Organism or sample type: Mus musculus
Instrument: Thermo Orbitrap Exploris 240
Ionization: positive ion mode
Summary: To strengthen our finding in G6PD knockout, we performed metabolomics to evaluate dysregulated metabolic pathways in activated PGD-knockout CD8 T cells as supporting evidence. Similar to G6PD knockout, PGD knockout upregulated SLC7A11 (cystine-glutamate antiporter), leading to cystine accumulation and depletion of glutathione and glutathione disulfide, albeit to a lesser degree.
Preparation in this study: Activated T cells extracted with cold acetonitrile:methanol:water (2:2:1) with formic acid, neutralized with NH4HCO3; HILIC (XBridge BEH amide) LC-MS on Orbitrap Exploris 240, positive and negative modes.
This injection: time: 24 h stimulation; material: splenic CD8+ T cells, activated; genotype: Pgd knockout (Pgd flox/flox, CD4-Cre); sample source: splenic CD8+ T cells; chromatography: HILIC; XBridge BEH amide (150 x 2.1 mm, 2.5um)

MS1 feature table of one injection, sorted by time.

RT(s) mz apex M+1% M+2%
749 186.087 8.0e4 - -
749 263.037 7.3e4 - -
749 174.087 6.8e4 - -
749 203.139 6.2e4 - -
749 288.253 6.1e4 - -
749 189.073 4.6e4 - -
749 211.105 4.4e4 - -
749 316.038 3.6e4 - -
751 182.092 2.2e5 7 -
751 430.161 6.0e4 20 -
751 304.038 4.1e4 - -
752 287.110 7.8e4 - -
752 309.092 3.5e4 - -
752 198.087 3.1e4 - -
753 133.080 4.6e5 - -
753 142.047 1.1e5 - -
753 264.059 4.9e4 - -
755 164.029 2.9e5 - -
755 206.139 1.3e5 - -
755 244.094 8.7e4 - -
755 121.069 5.2e4 - -
755 382.069 4.6e4 - -
755 198.037 3.9e4 - -
755 372.087 3.2e4 - -
756 154.047 3.4e5 - -
756 120.065 6.6e4 - -
756 235.014 5.6e4 - -
756 188.007 4.8e4 - -
756 273.106 4.0e4 - -
756 253.001 3.9e4 - -
756 238.002 3.1e4 - -
758 196.097 2.4e5 11 -
758 285.106 1.3e5 13 -
758 305.069 6.2e4 - -
758 240.144 3.1e4 - -
759 170.118 4.7e5 7 -
759 247.140 3.1e5 10 -
759 263.124 1.1e5 - -
759 170.021 1.0e5 - -
759 227.658 9.7e4 - -
759 236.006 7.8e4 - -
759 241.001 4.5e4 - -
759 192.102 4.4e4 - -
760 132.082 5.5e5 - -
760 132.089 1.1e5 - -
760 219.899 4.8e4 - -
762 175.108 5.1e5 - -
762 245.149 1.7e5 12 -
762 132.090 1.0e5 - -
762 202.180 5.5e4 - -
762 250.941 5.2e4 - -
762 248.006 4.0e4 - -
762 323.958 3.3e4 - -
763 166.053 4.4e5 6 5
763 188.035 2.7e5 - -
763 204.009 3.7e4 - -
763 285.117 3.4e4 - -
765 191.125 6.3e4 - -
765 190.144 6.2e4 - -
765 272.113 5.9e4 - -
765 186.058 4.7e4 - -
765 285.128 4.7e4 - -
766 263.146 6.3e5 7 -
766 133.074 5.8e5 4 -
766 154.059 5.2e5 3 -
766 170.033 1.9e5 - -
766 136.048 1.7e5 - -
766 235.025 1.1e5 - -
766 176.041 1.1e5 - -
766 196.064 7.0e4 - -
766 163.968 6.4e4 - -
766 295.099 6.1e4 - -
766 237.023 4.8e4 - -
766 372.099 4.5e4 - -
766 197.127 4.3e4 - -
766 190.130 3.5e4 - -
766 192.138 3.2e4 - -
766 146.165 3.0e4 - -
767 178.086 3.7e5 8 -
767 175.985 6.3e4 - -
767 307.099 4.1e4 - -
769 188.103 1.5e5 - -
769 176.029 1.2e5 10 -
770 197.090 4.7e5 8 -
770 204.098 9.6e4 - -
770 213.064 9.4e4 - -
770 324.183 8.2e4 - -
770 329.069 3.1e4 - -
772 269.026 1.1e5 - -
772 432.280 9.7e4 - -
772 317.069 7.4e4 - -
772 216.022 5.1e4 - -
772 291.008 4.2e4 - -
773 139.123 6.4e5 - -
773 391.284 4.7e5 24 -
773 171.149 4.0e5 - -
773 184.181 1.3e5 - -
773 304.175 7.1e4 - -
773 210.196 7.0e4 - -
773 600.283 6.9e4 27 -
773 216.084 6.9e4 - -
773 186.149 6.2e4 - -
773 130.159 5.9e4 - -
773 420.332 5.9e4 - -
773 125.107 5.5e4 - -
773 159.149 5.2e4 - -
773 185.165 5.2e4 - -
773 251.185 5.1e4 - -
773 218.033 5.1e4 - -
773 173.092 4.7e4 - -
773 125.071 4.3e4 - -
773 193.143 4.3e4 - -
773 158.154 4.2e4 - -
773 183.061 4.2e4 - -
773 180.003 3.9e4 - -
773 124.087 3.9e4 - -
773 199.039 3.4e4 - -
773 156.138 3.3e4 - -
774 384.089 6.4e5 11 7
774 276.144 3.4e5 11 -
774 388.254 3.0e5 - -
774 162.107 2.6e5 - -
774 406.071 2.1e5 15 -
774 158.118 2.0e5 8 -
774 189.087 1.4e5 - -
774 162.106 1.3e5 - -
774 174.160 1.2e5 - -
774 188.176 8.3e4 - -
774 128.953 8.1e4 - -
774 123.055 6.0e4 - -
774 428.053 5.5e4 - -
774 218.108 3.7e4 - -
774 349.183 3.4e4 - -
774 450.035 3.1e4 - -
776 301.205 2.0e5 - -
776 345.231 1.3e5 - -
776 190.119 1.1e5 - -
776 223.045 7.2e4 - -
776 134.070 6.4e4 - -
776 263.038 5.8e4 - -
776 200.996 4.5e4 - -
776 302.160 4.3e4 - -
776 309.092 3.8e4 - -
776 262.134 3.7e4 - -
776 476.092 3.4e4 - -
776 239.155 3.3e4 - -
776 266.105 3.2e4 - -
777 199.048 3.1e5 - -
777 122.081 2.0e5 - -
777 178.993 1.7e5 - -
777 163.110 1.6e5 - -
777 212.149 1.4e5 - -
777 227.660 1.3e5 - -
777 205.056 9.4e4 - -
777 287.110 9.2e4 - -
777 124.024 5.4e4 - -
777 210.899 3.9e4 - -
777 158.165 3.5e4 - -
777 204.159 3.4e4 - -
777 184.094 3.0e4 - -
778 305.157 1.3e5 17 24
778 294.173 6.9e4 - -
778 157.975 6.5e4 - -
778 181.028 6.0e4 - -
778 333.086 5.2e4 - -
778 333.006 5.0e4 - -
778 328.057 4.6e4 - -
778 395.195 4.6e4 - -
778 237.944 4.4e4 - -
778 248.113 4.1e4 - -
778 152.070 3.7e4 - -
778 174.112 3.5e4 - -
778 382.200 3.5e4 - -
778 143.081 3.1e4 - -
780 162.118 2.6e5 - -
780 376.993 2.1e5 - -
780 454.110 1.5e5 - -
780 170.117 1.4e5 - -
780 378.990 1.2e5 - -
780 349.008 8.9e4 - -
780 392.193 7.7e4 - -
780 380.989 7.3e4 - -
780 310.168 6.8e4 - -
780 164.092 5.4e4 - -
780 476.306 4.7e4 - -
780 304.060 4.6e4 - -
780 198.124 4.4e4 - -
780 185.103 4.0e4 - -
780 169.097 3.6e4 - -
780 422.195 3.3e4 - -
781 144.102 5.6e5 6 -
781 192.024 1.5e5 - -
781 360.075 6.4e4 - -
781 389.257 5.5e4 - -
781 147.069 5.2e4 - -
781 361.059 5.1e4 - -
782 147.072 3.1e5 - -
782 502.064 2.1e5 - -
782 501.080 1.3e5 - -
782 504.061 1.2e5 - -
782 338.093 1.1e5 - -
782 339.077 1.1e5 - -
782 147.070 1.0e5 - -
782 503.078 7.5e4 - -
782 191.980 6.9e4 - -
782 147.084 6.6e4 - -
782 147.068 5.1e4 - -
782 208.998 4.6e4 - -
782 291.640 3.9e4 - -
782 193.976 3.6e4 - -
782 130.043 3.6e4 - -
782 483.211 3.3e4 - -
782 239.141 3.3e4 - -
784 275.135 1.3e5 - -
784 351.033 9.6e4 - -
784 316.111 9.5e4 - -
784 149.058 7.2e4 - -
784 268.995 7.2e4 - -
784 234.170 6.6e4 - -
784 186.221 6.6e4 - -
784 317.095 6.4e4 - -
784 810.133 5.8e4 - -
784 265.997 5.2e4 - -
784 497.069 4.1e4 - -
784 497.102 3.7e4 - -
784 353.029 3.6e4 - -
784 308.091 3.5e4 - -
784 352.215 3.2e4 - -
784 455.114 3.1e4 - -
784 333.060 3.0e4 - -
785 264.001 1.4e5 - -
785 263.017 1.0e5 - -
785 227.657 9.0e4 - -
785 168.077 9.0e4 - -
785 294.129 8.1e4 - -
785 350.049 8.0e4 - -
785 131.047 7.8e4 - -
785 295.113 6.2e4 - -
785 219.134 5.9e4 - -
785 131.034 5.0e4 - -
785 245.007 5.0e4 - -
785 268.011 4.4e4 - -
785 355.043 4.3e4 - -
785 349.065 3.8e4 - -
785 352.045 3.3e4 - -
785 279.012 3.3e4 - -
786 293.145 5.2e5 11 -
786 359.091 3.5e4 - -
786 265.012 3.3e4 - -
786 677.243 3.2e4 - -
788 151.048 5.7e5 - -
788 152.032 4.8e5 5 -
788 350.015 3.9e5 12 -
788 262.128 1.7e5 - -
788 337.109 1.4e5 - -
788 175.071 1.2e5 - -
788 276.144 1.1e5 - -
788 506.278 7.0e4 - -
788 335.049 5.4e4 - -
788 484.162 4.0e4 - -
788 167.022 4.0e4 - -
788 496.085 3.5e4 - -
788 461.197 3.4e4 - -
789 315.127 4.5e5 10 -
789 185.032 3.3e5 6 6
789 364.128 7.3e4 - -
789 160.108 3.9e4 - -
789 365.105 3.9e4 - -
790 191.040 2.5e5 - -
790 148.073 1.9e5 - -
790 205.129 1.7e5 - -
790 301.112 9.8e4 - -
790 221.991 5.1e4 - -
790 172.133 4.9e4 - -
790 130.056 4.4e4 - -
790 481.119 3.9e4 - -
790 279.130 3.7e4 - -
790 207.014 3.6e4 - -
790 495.134 3.1e4 - -
792 442.147 2.1e5 - -
792 130.053 1.5e5 - -
792 323.094 7.1e4 - -
792 464.129 6.2e4 - -
792 264.996 5.1e4 - -
792 371.047 5.1e4 - -
792 147.086 4.7e4 - -
792 357.031 4.4e4 - -
792 482.102 3.5e4 - -
792 470.147 3.2e4 - -
793 336.033 1.7e5 - -
793 295.007 1.6e5 - -
793 322.018 1.2e5 - -
793 162.076 1.0e5 - -
793 324.077 9.4e4 - -
793 338.029 6.7e4 - -
793 206.991 6.3e4 - -
793 273.108 6.2e4 - -
793 297.002 6.0e4 - -
793 298.052 5.6e4 - -
793 469.071 5.2e4 - -
793 812.360 4.4e4 89 -
793 565.138 4.0e4 - -
793 195.117 4.0e4 - -
793 254.980 3.8e4 - -
794 155.043 4.1e5 - -
794 230.991 3.2e5 - -
794 232.986 1.2e5 - -
794 177.024 1.1e5 - -
794 204.111 1.1e5 - -
794 253.978 8.4e4 - -
794 346.059 8.3e4 - -
794 302.134 6.3e4 - -
794 250.997 6.1e4 - -
794 358.015 5.8e4 - -
794 299.135 5.7e4 - -
794 456.039 5.4e4 - -
794 428.044 5.2e4 - -
794 175.119 4.6e4 - -
794 314.146 4.5e4 - -
794 324.013 4.3e4 - -
794 171.016 4.3e4 - -
794 297.202 4.0e4 - -
794 344.000 3.4e4 - -
794 455.055 3.3e4 - -
794 333.028 3.1e4 - -
796 323.002 4.1e5 7 36
796 261.131 3.1e5 - -
796 178.008 1.8e5 - -
796 249.001 1.7e5 - -
796 187.001 1.5e5 - -
796 148.042 1.5e5 - -
796 245.113 1.4e5 - -
796 190.118 1.4e5 - -
796 345.084 1.3e5 - -
796 344.984 9.4e4 - -
796 271.967 6.0e4 - -
796 188.996 5.8e4 - -
796 261.101 5.1e4 - -
796 346.979 3.7e4 - -
796 380.989 3.6e4 - -
796 625.738 3.5e4 75 -
796 634.744 3.3e4 57 -
797 146.118 6.5e5 - -
797 306.075 5.1e5 9 -
797 608.088 4.1e5 32 -
797 177.033 2.5e5 - -
797 610.095 1.5e5 - -
797 323.102 9.9e4 - -
797 130.053 7.8e4 - -
797 625.115 7.2e4 - -
797 217.154 6.3e4 - -
797 630.071 4.4e4 - -
797 355.092 4.3e4 - -
799 156.027 1.8e5 - -
799 156.102 1.4e5 - -
799 261.144 6.6e4 - -
799 392.974 3.9e4 - -
799 234.097 3.9e4 - -
799 422.965 3.1e4 - -
800 121.966 3.2e5 - -
800 287.932 2.0e5 - -
800 346.020 2.0e5 9 -
800 304.958 1.1e5 - -
800 252.977 8.7e4 - -
800 348.070 8.1e4 25 -
800 289.927 7.7e4 - -
800 420.969 6.9e4 - -
800 876.883 6.1e4 88 -
800 328.958 5.9e4 - -
800 368.988 4.9e4 - -
800 306.954 4.8e4 - -
800 267.082 4.0e4 - -
800 218.974 3.7e4 - -
800 128.032 3.7e4 - -
801 318.077 2.7e5 - -
801 133.028 2.2e5 - -
801 137.983 1.9e5 - -
801 123.964 1.5e5 - -
801 205.082 4.2e4 - -
802 202.078 6.2e5 - -
802 241.155 3.9e5 13 -
802 360.124 3.7e5 11 -
802 173.021 1.6e5 - -
802 198.052 1.5e5 - -
802 342.113 1.3e5 - -
802 440.061 8.1e4 - -
802 238.045 6.1e4 - -
802 422.051 4.9e4 - -
802 171.005 4.4e4 - -
802 191.066 4.3e4 - -
802 147.117 3.9e4 - -
802 262.103 3.8e4 - -
802 253.176 3.3e4 - -
804 362.084 5.7e5 8 -
804 259.109 1.9e5 - -
804 227.660 1.7e5 - -
804 361.087 1.5e5 - -
804 135.101 1.4e5 - -
804 125.000 9.6e4 - -
804 158.012 8.8e4 - -
